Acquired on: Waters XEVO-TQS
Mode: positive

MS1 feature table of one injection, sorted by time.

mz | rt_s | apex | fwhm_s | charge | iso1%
142.698 | 16 | 4.9e6 | 28 | - | -
158.960 | 44 | 4.2e6 | 22 | - | -
184.376 | 54 | 4.1e6 | 28 | - | -
138.024 | 70 | 4.6e6 | 25 | - | -
217.987 | 73 | 4.9e6 | 22 | - | -
225.669 | 76 | 4.6e6 | 25 | - | -
97.753 | 79 | 4.8e6 | 35 | - | -
183.544 | 92 | 4.8e6 | 22 | - | -
422.072 | 104 | 4.9e6 | 35 | - | -
278.677 | 111 | 4.9e6 | 16 | - | -
279.189 | 117 | 4.0e6 | 95 | - | -
269.202 | 117 | 3.1e6 | 32 | - | -
421.688 | 120 | 2.6e6 | 38 | - | -
301.083 | 120 | 1.7e6 | 19 | - | -
301.019 | 123 | 2.4e6 | 25 | - | -
139.433 | 136 | 3.0e6 | 41 | - | -
157.103 | 136 | 2.2e6 | 25 | - | -
159.984 | 136 | 2.0e6 | 25 | - | -
163.761 | 139 | 3.8e6 | 54 | - | -
161.520 | 139 | 3.2e6 | 51 | - | -
163.633 | 139 | 3.1e6 | 57 | - | -
155.951 | 139 | 2.2e6 | 22 | - | -
180.151 | 139 | 2.0e6 | 35 | - | -
337.252 | 142 | 2.7e6 | 51 | - | -
146.987 | 142 | 2.6e6 | 22 | - | -
395.250 | 146 | 3.8e6 | 25 | - | -
395.186 | 146 | 3.5e6 | 44 | - | -
394.802 | 146 | 2.9e6 | 28 | - | -
181.623 | 146 | 2.0e6 | 38 | - | -
179.447 | 149 | 4.7e6 | 54 | - | -
337.124 | 149 | 3.7e6 | 25 | - | -
394.994 | 149 | 3.4e6 | 25 | - | -
395.314 | 149 | 2.7e6 | 35 | - | -
394.866 | 149 | 2.6e6 | 54 | - | -
336.932 | 149 | 2.3e6 | 35 | - | -
394.930 | 149 | 2.2e6 | 47 | - | -
395.442 | 149 | 2.1e6 | 35 | - | -
179.511 | 149 | 2.1e6 | 35 | - | -
215.618 | 149 | 2.1e6 | 38 | - | -
179.959 | 149 | 1.8e6 | 13 | - | -
161.584 | 152 | 4.6e6 | 47 | - | -
163.889 | 152 | 3.8e6 | 82 | - | -
218.179 | 152 | 2.5e6 | 25 | - | -
156.207 | 152 | 2.0e6 | 22 | - | -
337.380 | 152 | 1.8e6 | 32 | - | -
164.209 | 155 | 4.1e6 | 82 | - | -
164.081 | 155 | 3.8e6 | 57 | - | -
217.859 | 155 | 2.2e6 | 19 | - | -
196.092 | 158 | 3.7e6 | 32 | - | -
395.122 | 158 | 3.2e6 | 73 | - | -
163.697 | 158 | 3.1e6 | 51 | - | -
155.887 | 158 | 2.6e6 | 19 | - | -
216.322 | 158 | 2.5e6 | 25 | - | -
59.658 | 158 | 2.0e6 | 19 | - | -
118.817 | 161 | 4.5e6 | 47 | - | -
162.353 | 161 | 3.7e6 | 47 | - | -
145.195 | 161 | 3.6e6 | 60 | - | -
118.945 | 165 | 4.9e6 | 47 | - | -
269.842 | 165 | 4.6e6 | 32 | - | -
118.881 | 165 | 4.6e6 | 44 | - | -
267.922 | 165 | 4.5e6 | 92 | - | -
123.939 | 165 | 3.7e6 | 57 | - | -
270.034 | 165 | 3.7e6 | 19 | - | -
164.017 | 165 | 3.6e6 | 79 | - | -
269.586 | 165 | 3.0e6 | 120 | - | -
256.911 | 165 | 2.3e6 | 57 | - | -
217.155 | 165 | 2.2e6 | 38 | - | -
202.750 | 165 | 1.9e6 | 16 | - | -
165.362 | 168 | 4.9e6 | 60 | - | -
269.778 | 168 | 4.6e6 | 25 | - | -
267.986 | 168 | 4.4e6 | 22 | - | -
267.858 | 168 | 4.4e6 | 28 | - | -
164.145 | 168 | 4.3e6 | 60 | - | -
269.906 | 168 | 4.3e6 | 70 | - | -
267.794 | 168 | 4.0e6 | 89 | - | -
119.329 | 168 | 4.0e6 | 57 | - | -
268.050 | 168 | 3.7e6 | 19 | - | -
267.730 | 168 | 3.7e6 | 19 | - | -
118.753 | 168 | 3.5e6 | 60 | - | -
270.226 | 168 | 3.4e6 | 13 | - | -
182.968 | 168 | 3.3e6 | 47 | - | -
163.825 | 168 | 3.2e6 | 92 | - | -
119.393 | 168 | 3.1e6 | 28 | - | -
183.224 | 168 | 3.0e6 | 70 | - | -
196.028 | 168 | 3.0e6 | 38 | - | -
202.814 | 168 | 2.7e6 | 44 | - | -
196.924 | 168 | 2.7e6 | 16 | - | -
97.753 | 168 | 2.6e6 | 44 | - | -
183.288 | 168 | 2.6e6 | 35 | - | -
201.726 | 168 | 2.5e6 | 32 | - | -
316.127 | 168 | 2.5e6 | 41 | - | -
358.890 | 168 | 2.4e6 | 51 | - | -
159.600 | 168 | 2.3e6 | 51 | - | -
180.087 | 168 | 2.2e6 | 35 | - | -
197.244 | 168 | 2.2e6 | 32 | - | -
196.732 | 168 | 2.1e6 | 25 | - | -
144.106 | 168 | 2.1e6 | 22 | - | -
164.337 | 168 | 2.0e6 | 22 | - | -
269.970 | 171 | 4.0e6 | 25 | - | -
297.818 | 171 | 3.8e6 | 54 | - | -
270.162 | 171 | 3.6e6 | 79 | - | -
268.178 | 171 | 3.4e6 | 16 | - | -
165.426 | 171 | 3.4e6 | 44 | - | -
182.840 | 171 | 3.1e6 | 51 | - | -
144.555 | 171 | 3.1e6 | 47 | - | -
123.747 | 171 | 3.0e6 | 73 | - | -
182.904 | 171 | 2.8e6 | 47 | - | -
196.796 | 171 | 2.7e6 | 19 | - | -
158.896 | 171 | 2.6e6 | 19 | - | -
124.323 | 171 | 2.6e6 | 63 | - | -
182.391 | 171 | 2.5e6 | 16 | - | -
159.216 | 171 | 2.4e6 | 25 | - | -
184.824 | 171 | 2.4e6 | 51 | - | -
211.073 | 171 | 2.1e6 | 25 | - | -
201.982 | 174 | 4.4e6 | 41 | - | -
278.997 | 174 | 4.3e6 | 35 | - | -
159.984 | 174 | 4.2e6 | 28 | - | -
184.184 | 174 | 4.0e6 | 35 | - | -
297.754 | 174 | 3.8e6 | 28 | - | -
297.690 | 174 | 3.8e6 | 28 | - | -
360.874 | 174 | 3.8e6 | 32 | - | -
145.259 | 174 | 3.6e6 | 70 | - | -
183.160 | 174 | 3.6e6 | 32 | - | -
155.951 | 174 | 3.5e6 | 16 | - | -
159.792 | 174 | 3.3e6 | 57 | - | -
154.670 | 174 | 3.2e6 | 22 | - | -
345.190 | 174 | 3.2e6 | 16 | - | -
338.789 | 174 | 3.2e6 | 25 | - | -
195.900 | 174 | 3.1e6 | 28 | - | -
195.772 | 174 | 3.1e6 | 38 | - | -
339.109 | 174 | 3.0e6 | 19 | - | -
141.545 | 174 | 3.0e6 | 47 | - | -
344.550 | 174 | 2.9e6 | 13 | - | -
155.694 | 174 | 2.9e6 | 22 | - | -
196.988 | 174 | 2.9e6 | 41 | - | -
263.376 | 174 | 2.9e6 | 19 | - | -
159.152 | 174 | 2.6e6 | 32 | - | -
279.381 | 174 | 2.6e6 | 35 | - | -
197.180 | 174 | 2.5e6 | 32 | - | -
181.559 | 174 | 2.5e6 | 38 | - | -
158.832 | 174 | 2.4e6 | 16 | - | -
195.836 | 174 | 2.3e6 | 38 | - | -
217.027 | 174 | 2.3e6 | 47 | - | -
140.649 | 174 | 2.3e6 | 57 | - | -
156.079 | 174 | 2.2e6 | 25 | - | -
164.658 | 177 | 4.9e6 | 51 | - | -
338.981 | 177 | 4.9e6 | 22 | - | -
180.471 | 177 | 4.8e6 | 35 | - | -
338.853 | 177 | 4.7e6 | 22 | - | -
298.010 | 177 | 4.7e6 | 35 | - | -
184.120 | 177 | 4.5e6 | 28 | - | -
298.202 | 177 | 4.5e6 | 28 | - | -
160.176 | 177 | 4.5e6 | 32 | - | -
201.918 | 177 | 4.4e6 | 28 | - | -
345.062 | 177 | 4.4e6 | 22 | - | -
183.992 | 177 | 4.3e6 | 19 | - | -
339.045 | 177 | 4.2e6 | 19 | - | -
297.946 | 177 | 4.1e6 | 35 | - | -
183.928 | 177 | 4.1e6 | 41 | - | -
344.806 | 177 | 4.0e6 | 16 | - | -
203.006 | 177 | 4.0e6 | 32 | - | -
183.864 | 177 | 4.0e6 | 32 | - | -
201.406 | 177 | 3.9e6 | 32 | - | -
338.917 | 177 | 3.9e6 | 35 | - | -
159.856 | 177 | 3.9e6 | 28 | - | -
159.920 | 177 | 3.8e6 | 28 | - | -
184.248 | 177 | 3.7e6 | 32 | - | -
195.708 | 177 | 3.7e6 | 35 | - | -
123.875 | 177 | 3.6e6 | 54 | - | -
338.725 | 177 | 3.6e6 | 25 | - | -
281.109 | 177 | 3.6e6 | 19 | - | -
298.266 | 177 | 3.5e6 | 35 | - | -
202.878 | 177 | 3.5e6 | 38 | - | -
141.161 | 177 | 3.4e6 | 51 | - | -
202.494 | 177 | 3.4e6 | 25 | - | -
196.156 | 177 | 3.4e6 | 35 | - | -
280.981 | 177 | 3.2e6 | 28 | - | -
280.789 | 177 | 3.1e6 | 16 | - | -
177.078 | 177 | 3.1e6 | 22 | - | -
185.080 | 177 | 3.1e6 | 28 | - | -
344.934 | 177 | 3.1e6 | 28 | - | -
184.312 | 177 | 3.0e6 | 35 | - | -
297.626 | 177 | 2.9e6 | 51 | - | -
280.725 | 177 | 2.9e6 | 16 | - | -
280.853 | 177 | 2.9e6 | 13 | - | -
140.713 | 177 | 2.9e6 | 41 | - | -
185.272 | 177 | 2.9e6 | 25 | - | -
185.208 | 177 | 2.8e6 | 19 | - | -
197.052 | 177 | 2.8e6 | 38 | - | -
344.678 | 177 | 2.8e6 | 22 | - | -
196.220 | 177 | 2.7e6 | 32 | - | -
338.597 | 177 | 2.7e6 | 16 | - | -
158.960 | 177 | 2.7e6 | 25 | - | -
160.240 | 177 | 2.6e6 | 25 | - | -
176.950 | 177 | 2.6e6 | 22 | - | -
123.811 | 177 | 2.6e6 | 57 | - | -
281.045 | 177 | 2.6e6 | 16 | - | -
184.952 | 177 | 2.5e6 | 28 | - | -
316.063 | 177 | 2.5e6 | 25 | - | -
176.822 | 177 | 2.5e6 | 38 | - | -
280.661 | 177 | 2.4e6 | 22 | - | -
140.457 | 177 | 2.4e6 | 51 | - | -
216.963 | 177 | 2.3e6 | 35 | - | -
315.935 | 177 | 2.2e6 | 28 | - | -
281.301 | 177 | 2.2e6 | 22 | - | -
281.237 | 177 | 1.8e6 | 22 | - | -
184.056 | 180 | 4.9e6 | 28 | - | -
174.837 | 180 | 4.8e6 | 35 | - | -
128.869 | 180 | 4.6e6 | 22 | - | -
175.285 | 180 | 4.5e6 | 38 | - | -
201.790 | 180 | 4.5e6 | 41 | - | -
278.933 | 180 | 4.3e6 | 35 | - | -
202.430 | 180 | 4.2e6 | 28 | - | -
183.800 | 180 | 4.1e6 | 32 | - | -
183.736 | 180 | 4.0e6 | 28 | - | -
160.048 | 180 | 3.8e6 | 28 | - | -
124.131 | 180 | 3.4e6 | 54 | - | -
280.917 | 180 | 3.4e6 | 28 | - | -
194.171 | 180 | 3.3e6 | 16 | - | -
185.016 | 180 | 3.2e6 | 32 | - | -
202.942 | 180 | 3.1e6 | 38 | - | -
297.562 | 180 | 3.0e6 | 28 | - | -
165.938 | 180 | 3.0e6 | 63 | - | -
124.067 | 180 | 2.9e6 | 47 | - | -
194.235 | 180 | 2.8e6 | 22 | - | -
344.742 | 180 | 2.8e6 | 19 | - | -
202.558 | 180 | 2.8e6 | 32 | - | -
183.672 | 180 | 2.7e6 | 22 | - | -
316.191 | 180 | 2.6e6 | 28 | - | -
183.096 | 180 | 2.6e6 | 76 | - | -
166.130 | 180 | 2.5e6 | 41 | - | -
142.314 | 180 | 2.5e6 | 54 | - | -
159.664 | 180 | 2.4e6 | 51 | - | -
184.760 | 180 | 2.4e6 | 22 | - | -
281.173 | 180 | 2.4e6 | 13 | - | -
217.987 | 180 | 2.3e6 | 51 | - | -
128.997 | 183 | 4.2e6 | 19 | - | -
344.870 | 183 | 3.7e6 | 22 | - | -
174.581 | 183 | 3.5e6 | 16 | - | -
159.728 | 183 | 2.9e6 | 41 | - | -
203.198 | 183 | 2.2e6 | 41 | - | -
129.189 | 187 | 4.8e6 | 19 | - | -
124.259 | 187 | 4.1e6 | 51 | - | -
164.593 | 187 | 4.1e6 | 44 | - | -
128.677 | 187 | 3.8e6 | 22 | - | -
128.613 | 187 | 3.8e6 | 25 | - | -
124.195 | 187 | 3.6e6 | 85 | - | -
128.549 | 187 | 2.9e6 | 19 | - | -
361.450 | 187 | 2.1e6 | 41 | - | -
268.050 | 190 | 3.8e6 | 82 | - | -
250.573 | 190 | 2.6e6 | 60 | - | -
269.138 | 190 | 1.6e6 | 51 | - | -
267.602 | 193 | 2.9e6 | 79 | - | -
358.633 | 193 | 1.9e6 | 35 | - | -
180.023 | 193 | 1.7e6 | 70 | - | -
268.242 | 196 | 3.1e6 | 54 | - | -
269.522 | 196 | 2.5e6 | 38 | - | -
252.429 | 196 | 1.9e6 | 22 | - | -
303.836 | 196 | 1.9e6 | 41 | - | -
252.493 | 196 | 1.6e6 | 120 | - | -
270.098 | 199 | 4.5e6 | 35 | - | -
269.970 | 199 | 3.8e6 | 60 | - | -
270.034 | 199 | 3.6e6 | 63 | - | -
161.584 | 199 | 3.4e6 | 47 | - | -
268.306 | 199 | 2.9e6 | 28 | - | -
267.538 | 199 | 2.5e6 | 60 | - | -
366.827 | 199 | 1.8e6 | 70 | - | -
305.116 | 199 | 1.6e6 | 25 | - | -
180.215 | 199 | 1.6e6 | 32 | - | -
271.955 | 199 | 1.5e6 | 35 | - | -
150.060 | 199 | 1.3e6 | 28 | - | -
253.005 | 202 | 3.4e6 | 66 | - | -
269.650 | 202 | 3.0e6 | 73 | - | -
270.226 | 202 | 3.0e6 | 54 | - | -
268.178 | 202 | 2.8e6 | 70 | - | -
162.353 | 202 | 2.1e6 | 60 | - | -
252.557 | 202 | 2.0e6 | 92 | - | -
59.722 | 202 | 2.0e6 | 19 | - | -
304.604 | 202 | 1.7e6 | 70 | - | -
180.151 | 202 | 1.7e6 | 13 | - | -
279.445 | 202 | 1.6e6 | 38 | - | -
252.813 | 206 | 3.8e6 | 79 | - | -
269.714 | 206 | 3.1e6 | 47 | - | -
253.069 | 206 | 3.0e6 | 63 | - | -
267.666 | 206 | 3.0e6 | 57 | - | -
252.621 | 206 | 2.8e6 | 82 | - | -
270.290 | 206 | 2.3e6 | 44 | - | -
303.900 | 206 | 2.2e6 | 41 | - | -
269.458 | 206 | 2.1e6 | 22 | - | -
58.634 | 206 | 2.0e6 | 66 | - | -
272.019 | 206 | 1.8e6 | 25 | - | -
59.914 | 206 | 1.7e6 | 47 | - | -
98.202 | 206 | 1.4e6 | 25 | - | -
267.730 | 209 | 4.3e6 | 38 | - | -
250.893 | 209 | 3.3e6 | 98 | - | -
422.328 | 209 | 3.1e6 | 73 | - | -
421.816 | 209 | 3.0e6 | 60 | - | -
250.701 | 209 | 3.0e6 | 28 | - | -
253.197 | 209 | 2.2e6 | 95 | - | -
163.953 | 209 | 2.0e6 | 76 | - | -
422.520 | 209 | 1.5e6 | 32 | - | -
272.083 | 209 | 1.3e6 | 25 | - | -
251.021 | 212 | 3.4e6 | 70 | - | -
250.637 | 212 | 2.4e6 | 73 | - | -
251.213 | 212 | 2.3e6 | 51 | - | -
272.211 | 212 | 2.0e6 | 22 | - | -
164.273 | 212 | 1.8e6 | 19 | - | -
251.277 | 212 | 1.8e6 | 108 | - | -
268.818 | 212 | 1.5e6 | 35 | - | -
268.370 | 212 | 1.2e6 | 41 | - | -
336.868 | 212 | 1.2e6 | 16 | - | -
394.930 | 215 | 3.7e6 | 47 | - | -
253.133 | 215 | 2.6e6 | 82 | - | -
366.955 | 215 | 2.5e6 | 54 | - | -
60.235 | 215 | 1.7e6 | 44 | - | -
421.624 | 215 | 1.5e6 | 98 | - | -
337.188 | 215 | 1.2e6 | 66 | - | -
311.902 | 215 | 1.0e6 | 41 | - | -
421.880 | 218 | 3.0e6 | 35 | - | -
250.829 | 218 | 2.8e6 | 89 | - | -
422.264 | 218 | 2.8e6 | 98 | - | -
251.149 | 218 | 2.7e6 | 117 | - | -
421.688 | 218 | 2.5e6 | 32 | - | -
250.765 | 218 | 2.3e6 | 127 | - | -
367.019 | 218 | 1.9e6 | 104 | - | -
395.506 | 218 | 1.4e6 | 114 | - | -
55.881 | 218 | 1.4e6 | 25 | - | -
422.072 | 221 | 2.9e6 | 47 | - | -
422.456 | 221 | 2.2e6 | 98 | - | -
359.210 | 221 | 1.2e6 | 41 | - | -
313.886 | 221 | 9.9e5 | 32 | - | -
269.074 | 225 | 1.9e6 | 73 | - | -
366.891 | 225 | 1.8e6 | 76 | - | -
466.049 | 225 | 1.5e6 | 41 | - | -
305.052 | 225 | 1.4e6 | 47 | - | -
293.849 | 225 | 9.9e5 | 28 | - | -
394.674 | 228 | 2.9e6 | 22 | - | -
179.831 | 228 | 2.4e6 | 79 | - | -
367.340 | 228 | 2.0e6 | 22 | - | -
145.259 | 228 | 1.3e6 | 38 | - | -
149.740 | 228 | 1.2e6 | 25 | - | -
252.877 | 231 | 2.9e6 | 111 | - | -
421.944 | 231 | 2.8e6 | 60 | - | -
253.261 | 231 | 1.7e6 | 95 | - | -
367.275 | 231 | 1.7e6 | 85 | - | -
361.578 | 231 | 1.6e6 | 22 | - | -
336.932 | 231 | 1.1e6 | 44 | - | -
270.354 | 231 | 1.1e6 | 13 | - | -
233.800 | 231 | 1.0e6 | 44 | - | -
395.314 | 234 | 3.4e6 | 63 | - | -
394.994 | 234 | 3.2e6 | 57 | - | -
395.378 | 234 | 2.8e6 | 101 | - | -
252.685 | 234 | 2.6e6 | 89 | - | -
395.250 | 234 | 2.5e6 | 63 | - | -
422.200 | 234 | 2.4e6 | 168 | - | -
394.802 | 234 | 2.3e6 | 82 | - | -
267.474 | 234 | 2.1e6 | 51 | - | -
359.018 | 234 | 2.0e6 | 76 | - | -
269.010 | 234 | 1.6e6 | 95 | - | -
366.763 | 234 | 1.5e6 | 127 | - | -
181.879 | 234 | 1.4e6 | 25 | - | -
366.635 | 234 | 1.4e6 | 95 | - | -
271.763 | 234 | 1.2e6 | 73 | - | -
252.749 | 237 | 3.4e6 | 32 | - | -
421.752 | 237 | 2.5e6 | 85 | - | -
395.058 | 240 | 3.2e6 | 32 | - | -
269.458 | 240 | 1.6e6 | 35 | - | -
182.135 | 240 | 1.4e6 | 51 | - | -
60.299 | 240 | 1.2e6 | 41 | - | -
394.866 | 244 | 2.6e6 | 63 | - | -
422.392 | 244 | 2.3e6 | 60 | - | -
395.442 | 244 | 2.1e6 | 85 | - | -
358.505 | 244 | 1.1e6 | 22 | - | -
233.928 | 247 | 1.8e6 | 41 | - | -
358.953 | 247 | 1.6e6 | 85 | - | -
123.683 | 247 | 1.4e6 | 16 | - | -
465.921 | 247 | 1.1e6 | 28 | - | -
336.868 | 250 | 1.8e6 | 44 | - | -
201.214 | 250 | 1.1e6 | 22 | - | -
183.096 | 250 | 9.1e5 | 32 | - | -
180.087 | 253 | 1.5e6 | 63 | - | -
59.914 | 253 | 1.4e6 | 19 | - | -
395.954 | 253 | 1.4e6 | 35 | - | -
250.445 | 256 | 1.9e6 | 25 | - | -
466.241 | 256 | 1.1e6 | 25 | - | -
336.996 | 259 | 1.8e6 | 22 | - | -
268.882 | 259 | 1.4e6 | 70 | - | -
123.811 | 259 | 1.3e6 | 41 | - | -
166.898 | 263 | 1.1e6 | 32 | - | -
182.327 | 263 | 1.0e6 | 35 | - | -
394.738 | 266 | 2.0e6 | 85 | - | -
60.171 | 266 | 1.3e6 | 25 | - | -
182.904 | 266 | 1.3e6 | 25 | - | -
59.722 | 266 | 1.2e6 | 25 | - | -
254.926 | 266 | 1.1e6 | 35 | - | -
466.113 | 266 | 1.1e6 | 44 | - | -
271.827 | 266 | 9.4e5 | 35 | - | -
294.297 | 266 | 7.3e5 | 28 | - | -
396.146 | 269 | 1.1e6 | 57 | - | -
163.697 | 269 | 1.1e6 | 35 | - | -
